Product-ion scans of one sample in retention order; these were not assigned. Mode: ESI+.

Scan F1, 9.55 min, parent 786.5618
117.093 7
175.138 8
389.260 7
447.304 8
505.346 6
563.392 6
621.437 7
757.540 6
783.613 14
784.616 8
786.562 999

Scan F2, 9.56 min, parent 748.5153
725.518 967
725.852 999
726.084 32
726.185 693
726.523 360
726.856 119
727.186 56
744.870 118
745.201 128
745.535 75
745.870 31

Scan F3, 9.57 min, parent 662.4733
184.889 60
226.955 74
252.882 73
320.870 107
640.440 57
659.397 55
659.453 163
659.512 121
660.132 69
660.394 65
660.473 86
660.720 51
660.940 69
662.474 999

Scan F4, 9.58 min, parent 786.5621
117.093 8
175.137 5
389.264 8
447.305 8
505.345 8
563.391 9
621.437 6
783.617 6
786.563 999

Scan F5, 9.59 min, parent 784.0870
117.093 767
175.136 638
186.128 557
233.180 431
389.264 783
447.305 999
505.350 839
563.390 918
621.436 644
679.477 657
725.852 597
726.191 435
737.518 490
781.598 405

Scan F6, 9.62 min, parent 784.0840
117.093 637
157.107 403
175.138 553
186.130 437
233.181 400
389.261 595
447.306 999
448.308 321
505.346 819
563.389 816
621.437 705
679.479 644
725.854 406
737.524 502

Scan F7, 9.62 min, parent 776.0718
115.078 261
117.094 554
157.108 276
175.136 520
186.129 270
233.179 321
389.260 800
447.305 999
505.349 832
563.391 692
621.435 637
679.478 700
737.523 407
772.548 260

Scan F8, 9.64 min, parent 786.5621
389.262 6
447.305 8
505.347 6
563.391 6
621.436 5
786.562 999

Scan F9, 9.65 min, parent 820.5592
785.549 43
786.062 34
786.563 999
787.063 887
787.567 477
788.065 142
788.568 45

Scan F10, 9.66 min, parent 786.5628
389.260 6
447.305 8
505.348 7
563.392 7
621.435 6
679.479 5
786.562 999

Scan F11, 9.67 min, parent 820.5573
785.556 66
786.053 38
786.563 999
787.065 909
787.564 486
788.066 190
788.570 35
817.080 42
817.577 36

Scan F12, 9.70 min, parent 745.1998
226.956 37
725.519 960
725.853 999
726.185 578
726.524 283
726.850 77
727.195 55
741.602 102
742.517 66
742.607 86
743.018 51
743.522 70
743.611 44
745.202 452

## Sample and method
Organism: Homo sapiens
Acquired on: impact
Material: Urine
Method: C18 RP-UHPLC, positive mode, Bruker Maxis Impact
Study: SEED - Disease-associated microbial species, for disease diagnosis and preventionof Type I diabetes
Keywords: SEED Grants, GNPS, Metabolomics, Type 1 Diabetes
MassIVE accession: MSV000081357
